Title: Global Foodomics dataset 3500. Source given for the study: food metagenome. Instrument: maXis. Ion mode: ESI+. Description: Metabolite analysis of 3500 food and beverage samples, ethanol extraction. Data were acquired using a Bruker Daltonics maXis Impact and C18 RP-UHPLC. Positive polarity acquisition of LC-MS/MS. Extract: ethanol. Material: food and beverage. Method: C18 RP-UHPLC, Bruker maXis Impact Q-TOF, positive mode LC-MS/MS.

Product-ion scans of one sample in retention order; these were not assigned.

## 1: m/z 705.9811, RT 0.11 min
'602.024','20';'622.023','8';'644.011','100';'645.009','21';'685.963','11';'705.986','18'

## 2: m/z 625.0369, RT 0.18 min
'393.971','2';'475.995','3';'477.989','5';'540.006','11';'558.017','3';'622.029','100';'623.032','18'

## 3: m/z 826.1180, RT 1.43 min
'146.059','3';'188.071','30';'189.074','6';'203.052','7';'205.097','15';'540.004','3';'622.029','100';'623.033','15';'624.043','2';'644.010','2'

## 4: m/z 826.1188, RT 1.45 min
'146.062','3';'188.071','41';'189.074','4';'203.053','5';'205.097','14';'249.059','3';'622.029','100';'623.032','15';'644.011','5'

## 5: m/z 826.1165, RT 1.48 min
'188.071','33';'189.073','4';'203.051','5';'205.097','14';'206.105','2';'249.059','4';'622.028','100';'623.033','13';'624.027','2';'644.012','3'

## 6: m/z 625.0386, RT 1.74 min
'393.972','2';'455.987','2';'475.994','2';'477.989','4';'540.007','11';'558.017','3';'622.029','100';'623.032','18'

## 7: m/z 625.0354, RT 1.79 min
'393.971','3';'475.994','3';'477.990','4';'540.006','12';'558.018','4';'622.029','100';'623.032','18'

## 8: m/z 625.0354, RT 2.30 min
'393.973','2';'455.987','2';'475.993','3';'477.990','5';'540.006','12';'558.016','4';'622.029','100';'623.032','19'

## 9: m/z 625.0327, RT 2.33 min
'393.970','3';'455.987','2';'475.994','2';'477.989','5';'540.006','12';'558.017','4';'622.029','100';'623.031','18'

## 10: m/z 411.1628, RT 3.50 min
'86.095','7';'157.097','22';'183.150','4';'185.093','15';'371.066','4';'409.184','14';'411.164','100'

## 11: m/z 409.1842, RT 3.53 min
'120.080','7';'136.074','8';'157.099','15';'164.106','5';'203.054','12';'229.118','17';'247.060','9';'303.057','8';'409.182','100'

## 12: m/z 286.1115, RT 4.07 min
'123.044','13';'124.051','6';'135.080','30';'149.061','11';'151.058','6';'155.016','8';'163.076','100';'164.083','77';'165.086','10';'197.062','54'

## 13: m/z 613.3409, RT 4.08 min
'73.047','5';'613.342','100'

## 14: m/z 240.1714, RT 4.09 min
'81.046','7';'114.065','24';'118.920','6';'137.107','65';'138.110','7';'151.125','9';'180.149','31';'208.145','100';'209.147','14';'222.163','9'

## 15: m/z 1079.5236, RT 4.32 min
'145.050','20';'163.062','39';'289.216','100';'290.224','14';'325.117','11';'431.315','31';'451.273','19';'593.369','12';'917.469','12';'1079.526','20'

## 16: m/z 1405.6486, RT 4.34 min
'145.050','32';'163.059','62';'289.216','100';'325.115','67';'433.332','61';'451.269','25';'595.385','63';'596.391','24';'757.439','33';'758.443','24'

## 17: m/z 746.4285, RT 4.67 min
'113.060','21';'135.000','6';'277.179','8';'345.243','19';'406.332','8';'622.025','7';'746.435','100'

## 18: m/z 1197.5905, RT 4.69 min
'163.059','60';'255.212','48';'273.222','100';'274.225','31';'295.103','34';'325.112','34';'417.336','73';'435.274','34';'579.387','37';'1197.589','33'

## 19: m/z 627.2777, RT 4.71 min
'178.059','4';'287.054','28';'288.060','5';'456.990','6';'457.994','4';'477.987','3';'542.012','16';'555.122','6';'624.033','100';'625.039','13'

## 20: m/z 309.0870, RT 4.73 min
'156.076','4';'180.083','4';'206.087','11';'207.093','4';'221.077','5';'235.085','9';'263.081','100';'264.085','21';'281.090','4';'309.091','5'

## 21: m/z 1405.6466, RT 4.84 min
'163.059','21';'289.215','26';'325.114','26';'433.332','100';'434.336','28';'595.386','92';'596.388','31';'597.389','11';'757.443','17';'758.447','12'

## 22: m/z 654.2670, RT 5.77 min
'294.110','100';'295.112','23';'295.152','2';'296.131','2';'296.238','2';'335.256','2';'383.146','25';'384.153','9';'408.119','3'

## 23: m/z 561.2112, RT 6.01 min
'124.999','6';'184.074','100';'185.077','3';'542.326','3';'561.211','31'

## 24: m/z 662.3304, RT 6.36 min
'93.070','7';'131.084','10';'145.101','7';'188.087','7';'201.164','7';'220.037','20';'359.257','100';'360.262','30';'361.265','5';'622.027','11'

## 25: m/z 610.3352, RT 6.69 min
'95.087','3';'109.101','2';'158.080','4';'176.090','3';'220.038','12';'263.240','3';'274.067','3';'337.274','100';'338.278','24';'339.283','3'

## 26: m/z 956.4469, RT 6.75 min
'334.141','3';'337.274','100';'338.278','21';'339.281','3';'478.293','15';'479.297','4'

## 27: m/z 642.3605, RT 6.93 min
'188.093','5';'220.037','13';'247.243','3';'265.251','4';'268.056','2';'283.021','2';'286.067','4';'339.289','100';'340.293','26';'341.297','3'

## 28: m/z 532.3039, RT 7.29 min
'81.072','6';'173.020','6';'195.002','7';'358.309','12';'359.317','9';'389.305','100';'390.307','28';'391.284','39';'392.289','13';'473.271','9'

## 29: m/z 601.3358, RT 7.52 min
'98.986','3';'155.010','18';'173.020','2';'184.074','37';'261.035','4';'267.270','2';'335.073','3';'341.306','100';'342.309','24';'343.317','2'

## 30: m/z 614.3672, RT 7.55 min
'122.060','9';'140.070','22';'158.081','39';'176.091','15';'220.036','13';'294.076','9';'341.305','100';'342.309','23';'542.323','13';'560.337','19'

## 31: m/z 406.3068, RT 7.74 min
'114.067','6';'122.074','6';'149.058','17';'150.066','11';'151.078','7';'152.080','12';'163.077','13';'360.300','100';'361.304','24';'406.307','30'

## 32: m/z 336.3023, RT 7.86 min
'65.000','6';'124.049','4';'126.068','5';'139.073','13';'267.299','4';'334.323','7';'336.301','100'

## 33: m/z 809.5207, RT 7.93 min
'184.074','27';'227.199','3';'228.206','2';'427.213','3';'809.524','100'

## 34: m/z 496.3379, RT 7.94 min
'184.073','81';'355.325','54';'356.322','28';'363.336','100';'364.336','46'

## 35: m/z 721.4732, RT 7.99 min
'184.072','7';'343.222','3';'577.517','3';'721.470','100'

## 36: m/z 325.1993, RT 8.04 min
'186.221','100';'187.227','13';'325.199','63'

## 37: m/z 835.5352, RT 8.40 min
'184.073','33';'263.237','5';'575.506','100';'576.506','43';'577.512','13';'654.613','9';'655.616','5';'721.469','4';'778.600','6';'832.581','5'

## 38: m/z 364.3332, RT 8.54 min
'126.067','9';'139.074','12';'294.317','5';'336.339','2';'364.332','100'

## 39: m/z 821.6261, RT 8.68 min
'184.072','48';'185.079','7';'376.320','5';'379.283','9';'465.333','100';'466.337','27';'467.342','8';'469.361','13';'702.464','3';'819.558','3'

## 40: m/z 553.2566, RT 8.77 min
'80.949','6';'298.346','6';'550.628','63';'551.631','44';'553.255','100'

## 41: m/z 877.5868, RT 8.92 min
'146.983','3';'184.073','14';'283.020','9';'286.991','16';'419.309','3';'504.356','3';'875.446','3';'877.585','100'

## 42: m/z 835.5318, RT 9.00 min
'146.981','9';'184.072','37';'575.503','100';'576.506','43';'577.512','13';'654.618','14';'778.608','22';'779.605','6';'780.545','8';'833.551','19'

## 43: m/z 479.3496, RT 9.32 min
'80.947','2';'477.351','2';'479.350','100'

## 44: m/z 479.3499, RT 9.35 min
'85.031','9';'184.073','5';'184.888','7';'337.276','7';'477.336','8';'479.352','100'

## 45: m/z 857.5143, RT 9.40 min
'95.085','4';'137.134','4';'184.074','49';'283.019','100';'284.023','4';'575.500','10';'576.497','7';'601.521','21';'602.533','6';'857.513','23'

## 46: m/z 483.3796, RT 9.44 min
'85.030','6';'184.072','10';'184.889','7';'195.103','5';'228.235','8';'339.288','7';'480.346','6';'481.364','32';'483.381','100'

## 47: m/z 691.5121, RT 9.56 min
'184.074','9';'184.887','2';'211.092','5';'353.231','5';'409.262','4';'437.210','6';'505.348','5';'688.476','6';'689.494','11';'691.510','100'

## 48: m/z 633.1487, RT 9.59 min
'207.034','3';'223.064','3';'224.063','3';'225.058','3';'227.040','3';'301.060','4';'356.068','5';'357.068','9';'361.028','3';'633.150','100'

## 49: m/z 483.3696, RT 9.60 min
'85.031','5';'123.088','4';'184.888','3';'228.233','7';'283.261','6';'340.316','3';'480.357','3';'481.244','3';'481.365','70';'483.376','100'

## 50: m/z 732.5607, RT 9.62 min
'184.074','100';'262.254','16';'280.264','27';'298.274','11';'316.288','8';'552.500','62';'553.505','22';'570.506','15';'571.515','7';'729.566','11'

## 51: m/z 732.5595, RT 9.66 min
'184.073','66';'262.255','35';'272.260','15';'280.265','33';'298.277','15';'534.490','16';'552.499','100';'553.495','27';'570.509','21';'595.469','13'

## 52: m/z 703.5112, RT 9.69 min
'80.950','7';'184.073','37';'262.256','8';'339.289','12';'340.291','10';'367.244','7';'602.527','7';'603.529','14';'701.488','6';'703.510','100'

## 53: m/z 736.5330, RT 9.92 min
'184.074','13';'282.280','3';'300.287','2';'536.511','2';'554.515','7';'555.517','2';'572.523','3';'599.515','2';'733.519','3';'736.532','100'

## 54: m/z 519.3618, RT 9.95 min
'120.081','23';'166.085','14';'174.092','14';'184.074','72';'268.300','28';'269.303','11';'326.288','100';'327.291','24';'416.352','15';'519.363','39'

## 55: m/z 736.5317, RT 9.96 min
'109.100','2';'121.100','1';'133.101','1';'184.072','11';'185.079','1';'339.285','1';'578.515','1';'596.473','2';'733.508','2';'736.534','100'

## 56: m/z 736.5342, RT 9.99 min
'111.118','9';'184.074','51';'185.078','6';'284.809','5';'351.257','4';'359.262','12';'364.261','7';'433.233','7';'733.518','7';'736.533','100'

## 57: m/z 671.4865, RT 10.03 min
'184.074','76';'335.220','11';'336.220','3';'337.271','5';'338.278','3';'391.249','4';'575.503','8';'576.500','2';'668.447','2';'671.488','100'

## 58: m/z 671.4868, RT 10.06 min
'184.074','65';'335.220','8';'335.260','5';'341.017','4';'359.026','4';'360.029','3';'391.244','3';'575.517','7';'669.472','4';'671.486','100'

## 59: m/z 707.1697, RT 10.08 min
'184.073','10';'223.064','4';'299.065','3';'355.072','3';'356.072','3';'357.071','3';'361.022','3';'367.244','2';'705.526','19';'707.169','100'

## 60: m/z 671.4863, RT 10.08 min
'184.073','38';'335.218','7';'335.257','5';'341.021','3';'359.026','4';'360.028','4';'391.246','4';'575.499','8';'669.465','3';'671.485','100'
